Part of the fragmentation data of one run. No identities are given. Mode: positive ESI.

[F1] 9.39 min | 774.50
757.372 = 1.00, 758.230 = 0.40, 758.357 = 0.43, 759.237 = 0.69, 761.405 = 0.70, 762.404 = 0.45, 763.411 = 0.37, 766.238 = 0.38, 767.449 = 0.38, 768.390 = 0.37

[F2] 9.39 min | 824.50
801.393 = 0.49, 805.424 = 1.00, 806.424 = 0.46, 807.473 = 0.18, 811.479 = 0.23, 818.748 = 0.18, 821.016 = 0.19, 821.515 = 0.19, 822.525 = 0.23, 824.500 = 0.36

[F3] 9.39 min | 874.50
850.454 = 0.37, 851.468 = 0.46, 853.038 = 0.16, 853.286 = 0.26, 853.523 = 0.23, 855.522 = 0.19, 863.018 = 0.20, 868.515 = 0.53, 869.516 = 0.27, 872.546 = 1.00

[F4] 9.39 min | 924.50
902.539 = 0.18, 909.318 = 0.19, 912.546 = 0.56, 913.551 = 0.36, 916.568 = 1.00, 917.489 = 0.20, 917.569 = 0.51, 918.548 = 0.22, 921.522 = 0.41, 922.529 = 0.17

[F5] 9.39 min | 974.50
939.542 = 0.23, 952.582 = 0.20, 956.575 = 1.00, 957.586 = 0.82, 958.579 = 0.29, 961.534 = 0.61, 962.520 = 0.37, 963.607 = 0.18, 964.095 = 0.20, 972.530 = 0.20

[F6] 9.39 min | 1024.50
1000.593 = 0.18, 1001.597 = 0.30, 1002.604 = 0.14, 1005.554 = 0.20, 1006.559 = 0.16, 1012.614 = 0.14, 1019.606 = 0.11, 1020.450 = 0.13, 1021.524 = 1.00, 1022.520 = 0.77

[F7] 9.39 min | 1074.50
869.332 = 0.61, 926.354 = 1.00, 927.354 = 0.52, 1045.424 = 0.59, 1046.438 = 0.52, 1051.491 = 0.48, 1056.404 = 0.68, 1057.380 = 0.86, 1060.381 = 0.53, 1062.640 = 0.56

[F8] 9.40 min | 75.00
53.002 = 0.16, 53.038 = 0.06, 56.050 = 0.08, 58.865 = 0.12, 59.051 = 1.00, 60.079 = 0.08, 61.035 = 0.17, 69.045 = 0.27, 73.064 = 0.05

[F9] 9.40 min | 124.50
58.064 = 0.46, 59.048 = 0.19, 59.072 = 0.28, 65.038 = 0.13, 72.079 = 0.09, 77.037 = 0.13, 91.053 = 0.09, 105.032 = 0.11, 118.085 = 1.00, 119.087 = 0.10

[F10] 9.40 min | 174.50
77.039 = 0.27, 133.065 = 0.24, 135.044 = 0.52, 149.025 = 0.49, 150.094 = 0.38, 157.092 = 0.29, 161.100 = 0.31, 162.113 = 1.00, 163.122 = 0.23, 170.097 = 0.27

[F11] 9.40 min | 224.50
59.050 = 0.10, 73.065 = 1.00, 131.107 = 0.27, 149.024 = 0.25, 159.064 = 0.09, 165.056 = 0.12, 173.081 = 0.12, 205.160 = 0.25, 207.160 = 0.44, 217.107 = 0.20

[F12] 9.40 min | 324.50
199.125 = 0.27, 227.119 = 0.40, 255.112 = 0.55, 273.125 = 0.65, 274.112 = 0.34, 287.138 = 0.23, 301.134 = 0.29, 302.137 = 0.31, 315.132 = 1.00, 317.114 = 0.22

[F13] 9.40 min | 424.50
89.059 = 0.69, 133.084 = 1.00, 177.112 = 0.51, 299.135 = 0.53, 399.259 = 0.19, 406.251 = 0.20, 414.765 = 0.18, 415.259 = 0.49, 419.228 = 0.19, 421.187 = 0.22

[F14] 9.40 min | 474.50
89.058 = 0.89, 133.086 = 1.00, 147.066 = 0.46, 177.114 = 0.47, 207.032 = 0.33, 341.020 = 1.00, 342.025 = 0.34, 429.090 = 0.60, 445.125 = 0.64, 459.295 = 0.36

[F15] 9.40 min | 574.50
133.085 = 0.18, 545.318 = 0.14, 553.262 = 0.14, 553.322 = 0.35, 554.323 = 0.17, 562.343 = 0.17, 564.349 = 0.15, 567.306 = 0.33, 569.296 = 1.00, 570.297 = 0.34

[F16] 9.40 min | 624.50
120.080 = 0.51, 133.085 = 0.32, 166.086 = 0.88, 597.859 = 0.24, 606.373 = 0.41, 610.179 = 0.26, 611.223 = 0.40, 619.751 = 1.00, 620.253 = 0.98, 620.757 = 0.38

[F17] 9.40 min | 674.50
133.084 = 0.64, 641.887 = 0.89, 642.384 = 0.85, 650.398 = 1.00, 650.902 = 0.95, 651.399 = 0.54, 660.863 = 0.53, 661.365 = 0.49, 671.329 = 0.57, 672.412 = 0.54

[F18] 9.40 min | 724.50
177.088 = 0.72, 698.789 = 0.29, 699.283 = 1.00, 699.784 = 0.67, 700.285 = 0.30, 705.398 = 0.30, 713.329 = 0.44, 715.353 = 0.53, 717.377 = 0.38, 718.263 = 0.40

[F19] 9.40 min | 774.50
757.364 = 0.58, 758.225 = 0.62, 758.731 = 0.66, 759.224 = 0.75, 761.396 = 1.00, 762.420 = 0.79, 767.468 = 0.65, 768.452 = 0.58, 769.446 = 0.69, 771.472 = 0.60

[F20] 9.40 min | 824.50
801.384 = 0.58, 805.414 = 1.00, 806.419 = 0.29, 806.741 = 0.23, 807.485 = 0.27, 808.437 = 0.33, 811.476 = 0.23, 814.023 = 0.25, 821.257 = 0.24, 821.524 = 0.23

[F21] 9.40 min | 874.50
850.451 = 0.36, 851.469 = 0.34, 853.281 = 0.34, 853.529 = 0.29, 856.529 = 0.23, 857.319 = 0.25, 868.501 = 0.45, 869.519 = 0.26, 872.329 = 0.23, 872.541 = 1.00

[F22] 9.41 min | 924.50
900.548 = 0.22, 908.814 = 0.23, 909.323 = 0.21, 909.567 = 0.21, 912.543 = 0.67, 913.545 = 0.38, 916.570 = 1.00, 917.480 = 0.18, 917.575 = 0.62, 921.533 = 0.37

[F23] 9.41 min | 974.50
956.570 = 1.00, 957.571 = 0.78, 958.582 = 0.42, 959.606 = 0.31, 960.555 = 0.21, 961.532 = 0.78, 962.555 = 0.36, 964.331 = 0.30, 969.866 = 0.23, 971.373 = 0.22

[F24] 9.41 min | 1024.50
1000.597 = 0.17, 1001.595 = 0.22, 1002.616 = 0.06, 1005.534 = 0.20, 1006.556 = 0.10, 1007.528 = 0.06, 1013.970 = 0.07, 1018.569 = 0.06, 1021.522 = 1.00, 1022.518 = 0.48

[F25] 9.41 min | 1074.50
926.344 = 1.00, 927.346 = 0.61, 1045.439 = 0.93, 1051.536 = 0.48, 1053.582 = 0.62, 1055.433 = 0.48, 1055.555 = 0.70, 1056.398 = 0.63, 1057.389 = 0.56, 1066.397 = 0.54

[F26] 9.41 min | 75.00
53.002 = 0.11, 56.050 = 0.08, 58.067 = 0.05, 59.052 = 1.00, 60.046 = 0.12, 60.080 = 0.06, 61.030 = 0.23, 65.037 = 0.06, 69.045 = 0.26, 72.082 = 0.08

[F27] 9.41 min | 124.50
58.066 = 0.68, 59.073 = 0.24, 65.037 = 0.13, 72.082 = 0.12, 73.066 = 0.10, 77.038 = 0.13, 108.060 = 0.09, 117.069 = 0.10, 118.087 = 1.00, 119.091 = 0.11

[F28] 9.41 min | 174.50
77.039 = 0.29, 105.035 = 0.24, 130.065 = 0.23, 135.044 = 0.77, 135.109 = 0.23, 149.023 = 0.41, 157.095 = 0.32, 162.112 = 1.00, 163.041 = 0.40, 171.106 = 0.26

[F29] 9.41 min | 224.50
59.048 = 0.13, 73.064 = 1.00, 91.053 = 0.10, 93.069 = 0.11, 131.107 = 0.28, 149.024 = 0.20, 165.054 = 0.11, 205.157 = 0.20, 207.160 = 0.28, 217.107 = 0.17

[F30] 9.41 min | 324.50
227.117 = 0.24, 228.105 = 0.15, 255.109 = 0.45, 256.108 = 0.14, 273.122 = 0.58, 274.109 = 0.31, 301.137 = 0.18, 314.142 = 0.13, 315.132 = 1.00, 316.138 = 0.16

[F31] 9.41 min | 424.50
89.059 = 0.66, 133.086 = 1.00, 177.114 = 0.57, 185.117 = 0.73, 299.140 = 0.63, 327.197 = 0.33, 409.183 = 0.34, 414.253 = 0.29, 415.256 = 0.49, 419.238 = 0.32

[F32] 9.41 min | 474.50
89.060 = 0.81, 133.084 = 1.00, 177.111 = 0.51, 221.084 = 0.25, 341.017 = 0.69, 429.092 = 0.51, 445.120 = 0.65, 458.785 = 0.29, 459.287 = 0.32, 467.298 = 0.37

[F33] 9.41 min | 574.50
133.085 = 0.23, 545.318 = 0.26, 553.315 = 0.56, 554.326 = 0.21, 562.342 = 0.26, 564.357 = 0.20, 567.305 = 0.19, 569.294 = 1.00, 570.297 = 0.37, 571.294 = 0.16

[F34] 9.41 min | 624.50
120.079 = 0.69, 133.084 = 0.40, 166.085 = 1.00, 177.109 = 0.25, 497.195 = 0.26, 606.369 = 0.20, 611.235 = 0.29, 619.753 = 0.83, 620.254 = 0.64, 620.753 = 0.23

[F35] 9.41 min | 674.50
133.086 = 0.92, 177.110 = 0.68, 641.887 = 0.66, 642.389 = 1.00, 650.402 = 0.90, 650.899 = 1.00, 660.864 = 0.67, 664.401 = 0.65, 671.329 = 0.82, 672.411 = 0.82

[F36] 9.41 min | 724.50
177.088 = 0.72, 699.282 = 1.00, 699.786 = 0.64, 704.888 = 0.48, 706.680 = 0.44, 713.329 = 0.52, 715.356 = 0.72, 717.368 = 0.48, 718.268 = 0.48, 722.707 = 0.55

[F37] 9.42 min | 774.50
756.218 = 0.48, 757.338 = 0.69, 758.235 = 0.64, 759.228 = 0.79, 759.365 = 0.44, 760.212 = 0.52, 761.400 = 1.00, 762.217 = 0.59, 767.448 = 0.56, 772.409 = 0.43

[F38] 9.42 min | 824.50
801.388 = 0.30, 802.410 = 0.18, 805.414 = 1.00, 806.416 = 0.34, 807.444 = 0.32, 810.499 = 0.23, 811.502 = 0.22, 814.502 = 0.30, 821.507 = 0.32, 822.012 = 0.20

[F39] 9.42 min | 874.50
850.453 = 0.21, 851.453 = 0.39, 853.035 = 0.22, 853.282 = 0.26, 853.529 = 0.36, 853.788 = 0.23, 856.526 = 0.21, 860.037 = 0.23, 868.521 = 0.47, 872.539 = 1.00

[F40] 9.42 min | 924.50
904.543 = 0.22, 909.060 = 0.23, 912.306 = 0.27, 912.544 = 0.99, 913.553 = 0.44, 914.560 = 0.29, 916.567 = 1.00, 917.554 = 0.69, 921.528 = 0.41, 922.544 = 0.27

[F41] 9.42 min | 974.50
939.532 = 0.16, 956.565 = 1.00, 957.246 = 0.18, 957.333 = 0.15, 957.585 = 0.43, 958.589 = 0.20, 960.595 = 0.20, 961.514 = 0.35, 962.513 = 0.33, 964.327 = 0.17

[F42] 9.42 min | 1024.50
1000.599 = 0.20, 1001.591 = 0.42, 1002.390 = 0.08, 1002.613 = 0.10, 1005.552 = 0.20, 1006.560 = 0.14, 1017.576 = 0.06, 1021.276 = 0.06, 1021.525 = 1.00, 1022.527 = 0.65

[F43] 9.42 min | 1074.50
740.283 = 0.51, 869.326 = 0.42, 926.346 = 1.00, 1045.428 = 0.57, 1051.494 = 0.51, 1055.537 = 0.46, 1056.411 = 0.52, 1064.276 = 0.46, 1065.555 = 0.50, 1067.391 = 0.44

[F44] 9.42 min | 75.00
53.002 = 0.11, 53.037 = 0.04, 59.051 = 1.00, 60.045 = 0.09, 61.035 = 0.10, 69.044 = 0.21, 73.062 = 0.10

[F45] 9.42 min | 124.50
58.064 = 0.86, 59.048 = 0.23, 59.071 = 0.22, 65.038 = 0.16, 70.064 = 0.12, 72.080 = 0.11, 73.064 = 0.10, 77.039 = 0.18, 118.086 = 1.00, 121.031 = 0.15

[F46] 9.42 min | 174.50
91.055 = 0.22, 105.033 = 0.28, 105.069 = 0.25, 107.050 = 0.22, 121.093 = 0.26, 135.043 = 0.37, 149.023 = 0.51, 157.093 = 0.33, 162.112 = 1.00, 171.104 = 0.26

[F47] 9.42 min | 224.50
73.064 = 1.00, 131.105 = 0.29, 149.022 = 0.24, 159.067 = 0.14, 165.055 = 0.14, 205.158 = 0.31, 207.161 = 0.27, 217.106 = 0.17, 220.184 = 0.12, 222.111 = 0.11

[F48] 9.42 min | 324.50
227.117 = 0.46, 228.109 = 0.18, 255.112 = 0.53, 256.113 = 0.18, 273.121 = 0.83, 274.113 = 0.25, 301.142 = 0.15, 307.091 = 0.20, 315.132 = 1.00, 316.137 = 0.33

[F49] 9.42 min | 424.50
89.059 = 0.69, 133.086 = 1.00, 177.110 = 0.47, 291.109 = 0.41, 299.135 = 0.59, 371.221 = 0.35, 406.259 = 0.35, 407.171 = 0.34, 415.248 = 0.43, 419.160 = 0.35

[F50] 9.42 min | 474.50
89.059 = 0.69, 133.085 = 1.00, 177.111 = 0.58, 341.017 = 0.67, 429.088 = 0.52, 431.092 = 0.35, 445.119 = 0.75, 446.119 = 0.37, 463.176 = 0.40, 465.282 = 0.41

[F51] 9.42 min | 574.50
133.085 = 0.20, 545.318 = 0.19, 553.323 = 0.48, 554.331 = 0.20, 560.338 = 0.11, 562.345 = 0.20, 567.299 = 0.43, 569.297 = 1.00, 570.294 = 0.24, 571.292 = 0.14

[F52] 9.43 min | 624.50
120.080 = 0.59, 133.085 = 0.34, 166.086 = 1.00, 177.109 = 0.21, 610.180 = 0.20, 611.241 = 0.34, 613.323 = 0.22, 619.755 = 0.52, 620.253 = 0.59, 620.754 = 0.20

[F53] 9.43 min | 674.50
133.084 = 0.66, 641.883 = 0.59, 642.384 = 0.65, 650.395 = 0.88, 650.899 = 0.80, 663.895 = 0.83, 664.394 = 0.53, 671.324 = 0.58, 672.408 = 1.00, 672.913 = 0.72

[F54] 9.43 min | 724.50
177.086 = 0.43, 699.284 = 1.00, 699.777 = 0.79, 704.887 = 0.48, 705.386 = 0.39, 708.433 = 0.39, 715.351 = 0.63, 716.435 = 0.41, 717.366 = 0.62, 718.262 = 0.42

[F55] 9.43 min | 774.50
757.364 = 0.60, 758.230 = 0.42, 758.981 = 0.57, 759.218 = 0.65, 759.687 = 0.35, 760.212 = 0.36, 761.398 = 1.00, 764.445 = 0.40, 766.479 = 0.41, 771.073 = 0.38

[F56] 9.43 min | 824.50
801.395 = 0.48, 802.408 = 0.22, 805.419 = 1.00, 806.426 = 0.37, 807.447 = 0.29, 811.495 = 0.22, 814.505 = 0.22, 821.510 = 0.31, 821.759 = 0.28, 822.508 = 0.21

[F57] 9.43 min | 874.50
850.453 = 0.25, 851.474 = 0.31, 853.280 = 0.40, 853.533 = 0.31, 853.794 = 0.23, 858.530 = 0.23, 868.518 = 0.52, 869.530 = 0.40, 871.533 = 0.27, 872.548 = 1.00

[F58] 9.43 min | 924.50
908.555 = 0.21, 908.822 = 0.28, 909.308 = 0.20, 912.549 = 0.78, 913.547 = 0.51, 916.575 = 1.00, 917.555 = 0.74, 918.539 = 0.48, 921.538 = 0.31, 922.539 = 0.19

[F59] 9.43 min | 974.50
950.807 = 0.22, 951.483 = 0.23, 952.800 = 0.21, 956.557 = 1.00, 957.563 = 0.92, 958.554 = 0.44, 960.809 = 0.25, 961.534 = 0.67, 962.529 = 0.46, 963.587 = 0.20

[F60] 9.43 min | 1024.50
1000.592 = 0.24, 1001.576 = 0.27, 1002.600 = 0.10, 1003.120 = 0.07, 1005.540 = 0.20, 1006.558 = 0.13, 1012.087 = 0.07, 1016.566 = 0.07, 1021.520 = 1.00, 1022.514 = 0.52

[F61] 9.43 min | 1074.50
740.287 = 0.49, 741.278 = 0.54, 926.338 = 1.00, 1045.426 = 0.64, 1053.953 = 0.42, 1056.575 = 0.43, 1057.410 = 0.89, 1062.614 = 0.63, 1065.557 = 0.49, 1067.561 = 0.39

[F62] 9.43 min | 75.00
53.001 = 0.08, 53.035 = 0.05, 56.048 = 0.05, 58.062 = 0.06, 59.049 = 1.00, 60.078 = 0.05, 61.033 = 0.07, 67.053 = 0.08, 69.044 = 0.18, 73.063 = 0.06

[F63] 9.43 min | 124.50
58.065 = 0.60, 59.048 = 0.18, 59.072 = 0.13, 65.038 = 0.17, 77.039 = 0.11, 91.051 = 0.12, 114.070 = 0.11, 118.085 = 1.00, 119.089 = 0.08, 121.026 = 0.08

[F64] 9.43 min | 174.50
70.065 = 0.31, 103.040 = 0.27, 105.032 = 0.33, 117.060 = 0.36, 118.087 = 0.30, 133.065 = 0.30, 135.043 = 0.85, 149.022 = 0.60, 162.111 = 1.00, 170.101 = 0.27

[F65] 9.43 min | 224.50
73.064 = 1.00, 91.054 = 0.20, 93.070 = 0.21, 131.105 = 0.29, 145.104 = 0.22, 149.024 = 0.35, 205.158 = 0.52, 207.159 = 0.38, 217.106 = 0.30, 220.181 = 0.24

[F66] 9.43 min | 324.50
133.088 = 0.13, 227.120 = 0.34, 228.112 = 0.13, 255.115 = 0.54, 273.126 = 1.00, 274.118 = 0.43, 287.143 = 0.13, 301.134 = 0.14, 315.135 = 0.93, 316.139 = 0.15

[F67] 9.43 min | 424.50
89.060 = 0.52, 133.086 = 1.00, 177.111 = 0.45, 207.031 = 0.34, 299.137 = 0.56, 403.194 = 0.31, 405.177 = 0.30, 409.184 = 0.42, 415.257 = 0.40, 421.242 = 0.36

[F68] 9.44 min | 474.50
89.059 = 0.69, 133.086 = 1.00, 177.110 = 0.47, 341.016 = 0.67, 342.019 = 0.31, 429.089 = 0.47, 445.115 = 0.72, 446.115 = 0.41, 459.288 = 0.26, 470.269 = 0.30

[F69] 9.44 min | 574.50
133.085 = 0.22, 545.321 = 0.28, 551.270 = 0.19, 553.323 = 0.41, 562.348 = 0.28, 567.302 = 0.26, 568.304 = 0.21, 569.296 = 1.00, 570.307 = 0.26, 571.298 = 0.20

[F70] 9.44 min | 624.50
120.080 = 0.60, 133.085 = 0.32, 166.085 = 1.00, 497.197 = 0.21, 610.188 = 0.21, 611.240 = 0.39, 619.757 = 0.82, 619.873 = 0.23, 620.255 = 0.76, 620.755 = 0.29

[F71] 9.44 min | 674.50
133.084 = 0.65, 177.110 = 0.49, 642.383 = 0.53, 650.396 = 0.55, 650.896 = 0.64, 663.894 = 0.88, 664.396 = 0.62, 671.325 = 0.54, 672.409 = 1.00, 672.913 = 0.81

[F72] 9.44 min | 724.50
177.086 = 0.49, 699.282 = 1.00, 699.778 = 0.80, 700.287 = 0.38, 707.899 = 0.39, 715.348 = 0.89, 715.861 = 0.38, 716.438 = 0.40, 716.937 = 0.38, 717.363 = 0.68

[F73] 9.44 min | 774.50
751.461 = 0.56, 757.358 = 0.72, 758.213 = 0.66, 759.230 = 0.88, 761.397 = 1.00, 765.257 = 0.43, 766.219 = 0.64, 768.470 = 0.45, 771.461 = 0.45, 772.476 = 0.53

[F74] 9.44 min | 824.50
801.386 = 0.68, 805.423 = 1.00, 806.423 = 0.56, 807.488 = 0.33, 812.495 = 0.37, 816.483 = 0.32, 819.292 = 0.36, 821.499 = 0.28, 821.754 = 0.28, 824.495 = 0.67

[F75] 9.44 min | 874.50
851.454 = 0.46, 851.788 = 0.27, 853.021 = 0.25, 853.282 = 0.29, 853.790 = 0.31, 854.026 = 0.26, 868.533 = 0.53, 869.523 = 0.28, 872.540 = 1.00, 872.863 = 0.23

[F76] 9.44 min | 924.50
908.806 = 0.27, 909.067 = 0.25, 909.548 = 0.29, 912.540 = 0.74, 913.542 = 0.56, 916.566 = 1.00, 917.568 = 0.38, 918.568 = 0.31, 919.566 = 0.30, 921.522 = 0.34

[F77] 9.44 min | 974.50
941.327 = 0.23, 951.291 = 0.22, 956.568 = 1.00, 957.317 = 0.22, 957.561 = 0.59, 958.535 = 0.23, 960.112 = 0.23, 961.530 = 0.46, 964.347 = 0.37, 964.611 = 0.26

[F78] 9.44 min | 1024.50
983.595 = 0.11, 1000.591 = 0.20, 1001.597 = 0.21, 1004.057 = 0.09, 1005.577 = 0.12, 1006.551 = 0.09, 1013.978 = 0.09, 1018.640 = 0.10, 1021.527 = 1.00, 1022.527 = 0.62

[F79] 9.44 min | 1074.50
926.355 = 1.00, 1045.415 = 0.96, 1046.432 = 0.99, 1056.384 = 0.76, 1057.344 = 0.80, 1058.364 = 0.95, 1061.515 = 0.85, 1065.552 = 0.71, 1066.984 = 0.73, 1067.943 = 0.91

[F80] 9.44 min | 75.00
53.003 = 0.09, 53.037 = 0.07, 55.053 = 0.07, 58.066 = 0.10, 59.051 = 1.00, 60.048 = 0.06, 60.081 = 0.07, 61.030 = 0.09, 69.044 = 0.20, 73.066 = 0.08

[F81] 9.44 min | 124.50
58.065 = 0.64, 59.049 = 0.18, 59.072 = 0.19, 65.038 = 0.10, 70.065 = 0.09, 72.081 = 0.10, 73.066 = 0.13, 77.038 = 0.11, 118.087 = 1.00, 121.030 = 0.11

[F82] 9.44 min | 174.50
73.064 = 0.21, 105.069 = 0.26, 107.046 = 0.21, 119.071 = 0.20, 120.081 = 0.25, 135.042 = 0.62, 149.022 = 0.44, 162.113 = 1.00, 163.118 = 0.23, 170.092 = 0.23

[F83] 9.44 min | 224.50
73.064 = 1.00, 131.107 = 0.33, 149.022 = 0.35, 165.053 = 0.18, 205.157 = 0.40, 207.160 = 0.43, 217.105 = 0.27, 219.172 = 0.15, 220.179 = 0.17, 222.110 = 0.15

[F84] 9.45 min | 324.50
227.120 = 0.29, 228.113 = 0.17, 255.114 = 0.48, 256.107 = 0.19, 273.123 = 0.86, 274.118 = 0.38, 301.139 = 0.14, 315.137 = 1.00, 316.142 = 0.25, 317.132 = 0.14

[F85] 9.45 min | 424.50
89.058 = 1.00, 133.083 = 0.88, 177.112 = 0.37, 207.031 = 0.29, 221.082 = 0.23, 299.141 = 0.50, 403.186 = 0.23, 405.222 = 0.40, 409.176 = 0.29, 421.224 = 0.24

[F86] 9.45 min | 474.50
89.060 = 0.67, 133.086 = 1.00, 177.113 = 0.50, 341.018 = 0.72, 429.093 = 0.52, 437.260 = 0.35, 445.122 = 0.69, 446.124 = 0.32, 447.123 = 0.28, 459.292 = 0.31

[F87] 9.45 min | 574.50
133.084 = 0.17, 545.313 = 0.20, 546.330 = 0.15, 553.265 = 0.20, 553.313 = 0.41, 554.330 = 0.18, 562.340 = 0.16, 567.319 = 0.46, 569.296 = 1.00, 570.292 = 0.29

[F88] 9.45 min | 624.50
120.080 = 0.61, 133.084 = 0.30, 166.085 = 1.00, 606.373 = 0.28, 610.183 = 0.28, 611.243 = 0.41, 613.317 = 0.25, 619.754 = 0.92, 620.254 = 0.79, 620.755 = 0.39

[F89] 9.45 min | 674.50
133.085 = 0.53, 641.889 = 0.40, 642.390 = 0.50, 650.403 = 0.46, 650.901 = 0.52, 663.897 = 0.74, 664.402 = 0.57, 671.328 = 0.44, 672.413 = 1.00, 672.915 = 0.71

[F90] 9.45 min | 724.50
177.087 = 0.52, 699.280 = 1.00, 699.782 = 0.73, 700.290 = 0.30, 708.435 = 0.37, 715.349 = 0.71, 716.437 = 0.56, 716.938 = 0.43, 717.361 = 0.44, 718.382 = 0.38

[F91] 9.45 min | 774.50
757.366 = 0.52, 758.230 = 0.48, 758.736 = 0.35, 759.234 = 0.64, 759.373 = 0.33, 760.219 = 0.47, 761.396 = 1.00, 762.391 = 0.32, 772.289 = 0.31, 772.989 = 0.36

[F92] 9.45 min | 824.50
794.494 = 0.34, 798.241 = 0.29, 801.251 = 0.32, 801.384 = 0.44, 803.249 = 0.27, 805.424 = 1.00, 806.433 = 0.35, 807.482 = 0.31, 812.511 = 0.37, 814.272 = 0.31

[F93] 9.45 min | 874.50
850.473 = 0.47, 851.442 = 0.51, 852.500 = 0.33, 853.280 = 0.35, 853.534 = 0.35, 856.519 = 0.34, 857.520 = 0.30, 868.509 = 0.43, 869.518 = 0.51, 872.533 = 1.00

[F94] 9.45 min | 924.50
902.284 = 0.25, 908.800 = 0.32, 909.319 = 0.29, 912.553 = 0.69, 913.561 = 0.25, 916.556 = 1.00, 917.539 = 0.57, 918.562 = 0.23, 921.536 = 0.32, 922.540 = 0.26

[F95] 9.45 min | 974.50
939.570 = 0.26, 947.285 = 0.25, 956.552 = 1.00, 957.586 = 0.60, 958.562 = 0.30, 961.529 = 0.50, 962.529 = 0.29, 963.569 = 0.20, 969.104 = 0.19, 970.600 = 0.21

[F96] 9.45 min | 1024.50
1000.604 = 0.26, 1001.597 = 0.28, 1002.596 = 0.20, 1006.587 = 0.17, 1006.970 = 0.12, 1010.478 = 0.13, 1016.599 = 0.15, 1017.341 = 0.12, 1021.528 = 1.00, 1022.528 = 0.54

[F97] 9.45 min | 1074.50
926.355 = 0.83, 927.354 = 0.92, 1045.449 = 0.78, 1046.409 = 0.78, 1057.390 = 1.00, 1059.278 = 0.67, 1060.523 = 0.82, 1062.620 = 0.75, 1066.939 = 0.98, 1068.605 = 0.63

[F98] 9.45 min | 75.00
53.001 = 0.13, 53.037 = 0.09, 55.053 = 0.06, 57.057 = 0.06, 59.053 = 1.00, 60.047 = 0.07, 60.081 = 0.05, 61.037 = 0.14, 69.043 = 0.21, 72.083 = 0.10

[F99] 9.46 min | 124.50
58.064 = 0.66, 59.048 = 0.09, 59.072 = 0.23, 65.038 = 0.20, 72.080 = 0.12, 73.064 = 0.11, 77.037 = 0.11, 114.086 = 0.11, 118.086 = 1.00, 119.091 = 0.11

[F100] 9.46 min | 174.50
70.066 = 0.24, 91.055 = 0.29, 105.071 = 0.25, 117.060 = 0.23, 135.044 = 0.52, 149.024 = 0.43, 158.095 = 0.29, 162.112 = 1.00, 163.039 = 0.27, 163.117 = 0.25

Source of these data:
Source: Homo sapiens
Mass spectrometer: TripleTOF 5600+
Method: SWATH positive mode
Clinical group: NASH with hepatocellular carcinoma
Material: serum
Dataset: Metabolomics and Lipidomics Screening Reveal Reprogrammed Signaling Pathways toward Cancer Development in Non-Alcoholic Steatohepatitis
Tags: NASH, HCC, Cancer, Metabolomics
